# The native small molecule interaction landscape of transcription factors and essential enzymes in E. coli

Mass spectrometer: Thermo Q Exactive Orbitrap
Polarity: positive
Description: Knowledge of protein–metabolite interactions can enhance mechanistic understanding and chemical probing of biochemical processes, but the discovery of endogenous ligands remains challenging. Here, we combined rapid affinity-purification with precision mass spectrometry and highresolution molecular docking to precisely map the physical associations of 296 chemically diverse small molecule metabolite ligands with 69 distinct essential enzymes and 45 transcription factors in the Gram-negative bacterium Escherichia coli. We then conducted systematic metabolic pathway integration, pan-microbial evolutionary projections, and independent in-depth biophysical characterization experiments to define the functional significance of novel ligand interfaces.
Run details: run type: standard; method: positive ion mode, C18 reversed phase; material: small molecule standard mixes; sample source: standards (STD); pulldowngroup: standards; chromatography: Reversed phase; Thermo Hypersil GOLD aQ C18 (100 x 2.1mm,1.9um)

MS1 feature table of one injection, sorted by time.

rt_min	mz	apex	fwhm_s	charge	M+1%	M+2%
3.91	281.102	5.7e4	5	-	-	-
3.91	200.107	5.5e4	6	-	-	-
3.91	199.075	5.5e4	6	-	-	-
3.91	253.179	5.3e4	10	-	-	-
3.91	308.233	5.1e4	6	-	-	-
3.91	220.051	4.6e4	8	-	-	-
3.91	378.246	4.5e4	5	-	-	-
3.91	201.091	4.4e4	8	-	-	-
3.91	206.190	3.1e4	6	-	-	-
3.93	451.234	2.2e5	5	1	25	-
3.93	345.301	2.0e5	7	1	25	-
3.93	195.102	1.8e5	6	-	-	-
3.93	277.141	6.6e4	20	-	-	-
3.93	259.120	5.9e4	3	-	-	-
3.94	268.154	1.3e5	10	-	-	-
3.94	228.196	8.1e4	4	-	-	-
3.94	638.301	7.7e4	4	-	-	-
3.94	339.137	7.4e4	4	-	-	-
3.94	401.279	6.3e4	4	-	-	-
3.94	180.136	5.9e4	3	-	-	-
3.94	404.990	3.2e4	4	-	-	-
3.94	447.092	3.1e4	5	-	-	-
3.94	180.984	2.5e4	4	-	-	-
3.94	202.873	2.0e4	4	-	-	-
3.96	230.121	1.8e5	5	-	-	-
3.96	336.207	1.8e5	6	-	-	-
3.96	413.210	1.0e5	5	-	-	-
3.96	211.096	2.8e4	6	-	-	-
3.98	262.238	1.4e5	5	-	-	-
3.98	417.152	1.3e5	7	-	-	-
3.98	415.232	9.2e4	7	-	-	-
3.98	279.093	8.1e4	6	-	-	-
3.98	321.109	5.3e4	4	-	-	-
3.98	264.873	4.0e4	49	-	-	-
3.98	202.216	3.6e4	5	-	-	-
3.98	218.869	3.2e4	132	-	-	-
3.98	412.197	2.8e4	4	-	-	-
3.98	225.131	2.7e4	4	-	-	-
3.99	306.152	1.7e5	4	-	-	-
3.99	179.143	9.4e4	8	-	-	-
3.99	303.159	4.5e4	4	-	-	-
3.99	365.157	2.8e4	4	-	-	-
3.99	257.174	2.5e4	4	-	-	-
3.99	249.185	2.5e4	4	-	-	-
4.01	469.168	1.8e5	4	-	-	-
4.01	411.237	1.6e5	5	-	-	-
4.01	429.248	1.5e5	5	-	-	-
4.01	452.124	1.5e5	4	-	-	-
4.01	421.164	1.2e5	5	-	-	-
4.01	424.270	9.8e4	6	-	-	-
4.01	455.225	4.3e4	10	-	-	-
4.03	293.135	8.4e4	8	-	-	-
4.03	282.169	7.5e4	5	-	-	-
4.03	226.152	7.5e4	6	-	-	-
4.03	183.138	6.3e4	19	-	-	-
4.03	269.083	5.9e4	7	-	-	-
4.03	361.096	5.9e4	6	-	-	-
4.03	240.196	5.5e4	6	-	-	-
4.03	258.206	5.4e4	5	-	-	-
4.03	325.163	5.0e4	12	-	-	-
4.03	356.206	5.0e4	9	-	-	-
4.03	171.063	3.2e4	156	-	-	-
4.04	305.153	2.3e5	4	-	-	-
4.04	229.052	2.1e5	5	-	-	-
4.04	357.169	2.0e5	5	-	-	-
4.04	302.091	2.0e5	5	-	-	-
4.04	610.152	1.8e5	4	-	-	-
4.04	307.084	1.8e5	5	-	-	-
4.04	278.060	1.6e5	5	-	-	-
4.04	582.157	1.6e5	4	-	-	-
4.04	298.086	1.6e5	5	-	-	-
4.04	283.083	1.5e5	5	-	-	-
4.04	605.125	1.5e5	4	-	-	-
4.04	307.102	1.5e5	5	3	46	-
4.04	312.102	1.4e5	5	-	-	-
4.04	247.130	1.4e5	4	-	-	-
4.04	358.107	1.4e5	5	-	-	-
4.04	321.100	1.4e5	5	-	-	-
4.04	597.145	1.4e5	4	-	-	-
4.04	507.250	1.3e5	4	-	-	-
4.04	319.142	1.3e5	5	-	-	-
4.04	567.154	1.3e5	4	1	53	-
4.04	347.120	1.3e5	5	-	-	-
4.04	265.052	1.2e5	5	-	-	-
4.04	532.210	1.2e5	4	-	-	-
4.04	505.228	1.2e5	4	-	-	-
4.04	243.068	1.2e5	5	-	-	-
4.04	559.194	1.2e5	5	-	-	-
4.04	284.080	1.1e5	5	-	-	-
4.04	444.016	1.1e5	5	-	-	-
4.04	315.109	1.1e5	5	-	-	-
4.04	344.092	1.0e5	5	-	-	-
4.04	249.057	1.0e5	5	-	-	-
4.04	446.281	9.9e4	6	-	-	-
4.04	271.139	9.7e4	5	-	-	-
4.04	319.169	9.0e4	5	-	-	-
4.04	461.056	9.0e4	5	-	-	-
4.04	553.176	9.0e4	5	-	-	-
4.04	325.112	8.8e4	4	-	-	-
4.04	265.072	8.7e4	5	-	-	-
4.04	277.120	8.5e4	4	-	-	-
4.04	328.118	8.2e4	5	-	-	-
4.04	275.164	8.1e4	30	-	-	-
4.04	286.180	7.9e4	5	-	-	-
4.04	255.068	7.7e4	5	-	-	-
4.04	289.074	7.5e4	6	-	-	-
4.04	604.117	7.4e4	5	-	-	-
4.04	658.301	7.3e4	6	-	-	-
4.04	333.131	7.1e4	6	-	-	-
4.04	273.127	7.1e4	5	-	-	-
4.04	266.070	7.1e4	6	-	-	-
4.04	376.100	7.0e4	6	-	-	-
4.04	283.062	6.9e4	5	-	-	-
4.04	211.042	6.8e4	5	-	-	-
4.04	332.203	6.7e4	5	-	-	-
4.04	410.102	6.4e4	5	-	-	-
4.04	339.128	6.3e4	4	-	-	-
4.04	205.123	6.2e4	30	-	-	-
4.04	217.031	6.2e4	9	-	-	-
4.04	374.196	6.1e4	4	-	-	-
4.04	458.032	5.9e4	6	-	-	-
4.04	348.123	5.9e4	4	-	-	-
4.04	342.243	5.8e4	6	-	-	-
4.04	489.051	5.4e4	4	-	-	-
4.04	362.084	5.3e4	7	-	-	-
4.04	235.042	5.3e4	4	-	-	-
4.04	323.185	5.3e4	35	-	-	-
4.04	291.138	5.2e4	6	-	-	-
4.04	306.086	4.8e4	5	-	-	-
4.04	323.052	4.8e4	6	-	-	-
4.04	307.149	4.6e4	4	-	-	-
4.04	475.036	4.6e4	5	-	-	-
4.04	361.162	4.5e4	15	-	-	-
4.04	321.169	4.5e4	16	-	-	-
4.04	447.041	4.2e4	6	-	-	-
4.04	351.105	4.2e4	5	-	-	-
4.04	331.142	4.0e4	6	-	-	-
4.04	349.163	3.8e4	7	-	-	-
4.04	481.400	3.5e4	18	-	-	-
4.04	660.309	3.2e4	98	-	-	-
4.04	272.200	3.1e4	10	-	-	-
4.04	351.179	2.9e4	10	-	-	-
4.06	301.132	2.1e5	5	-	-	-
4.06	151.112	2.1e5	6	-	-	-
4.06	412.274	1.5e5	5	-	-	-
4.06	219.087	1.5e5	7	-	-	-
4.06	321.055	1.4e5	7	-	-	-
4.06	225.043	1.1e5	13	-	-	-
4.06	403.013	7.8e4	7	-	-	-
4.06	229.144	4.8e4	9	-	-	-
4.06	297.169	4.5e4	14	-	-	-
4.06	399.019	4.1e4	5	-	-	-
4.06	331.152	4.1e4	11	-	-	-
4.06	225.112	3.6e4	42	-	-	-
4.06	319.189	3.4e4	13	-	-	-
4.06	327.202	3.2e4	25	-	-	-
4.06	409.220	3.2e4	19	-	-	-
4.06	393.189	2.9e4	9	-	-	-
4.06	417.029	2.8e4	6	-	-	-
4.06	321.205	2.8e4	74	-	-	-
4.08	211.133	1.7e5	8	-	-	-
4.08	309.169	1.4e5	7	-	-	-
4.08	395.254	8.0e4	9	-	-	-
4.08	228.138	7.0e4	7	-	-	-
4.08	444.268	6.4e4	5	-	-	-
4.08	351.216	4.9e4	41	-	-	-
4.08	338.196	4.5e4	10	-	-	-
4.08	263.056	4.3e4	9	-	-	-
4.08	307.060	4.3e4	7	-	-	-
4.08	257.114	3.6e4	4	-	-	-
4.08	392.985	3.5e4	7	-	-	-
4.08	155.070	2.6e4	50	-	-	-
4.09	436.234	2.1e5	5	-	-	-
4.09	327.008	1.7e5	5	-	-	-
4.09	235.133	1.7e5	9	-	-	-
4.09	329.005	1.7e5	5	-	-	-
4.09	457.243	1.2e5	4	-	-	-
4.09	408.228	9.8e4	5	-	-	-
4.09	425.211	8.9e4	12	-	-	-
4.09	479.225	7.8e4	4	-	-	-
4.09	458.217	7.6e4	4	-	-	-
4.09	418.223	7.1e4	5	-	-	-
4.09	378.212	6.8e4	8	-	-	-
4.09	251.000	6.8e4	4	-	-	-
4.09	331.002	5.6e4	4	-	-	-
4.09	305.173	5.4e4	11	-	-	-
4.09	207.092	5.4e4	5	-	-	-
4.09	348.990	5.3e4	4	-	-	-
4.09	455.167	4.6e4	12	-	-	-
4.09	241.038	4.2e4	13	-	-	-
4.11	241.141	1.8e5	6	-	-	-
4.11	171.084	1.6e5	8	-	-	-
4.11	283.190	1.2e5	8	-	-	-
4.11	241.069	5.1e4	5	-	-	-
4.11	342.190	2.4e4	7	-	-	-
4.13	653.204	8.7e4	4	-	-	-
4.13	330.228	7.5e4	6	-	-	-
4.13	472.187	6.3e4	5	-	-	-
4.13	274.180	6.0e4	5	-	-	-
4.13	219.066	5.0e4	5	-	-	-
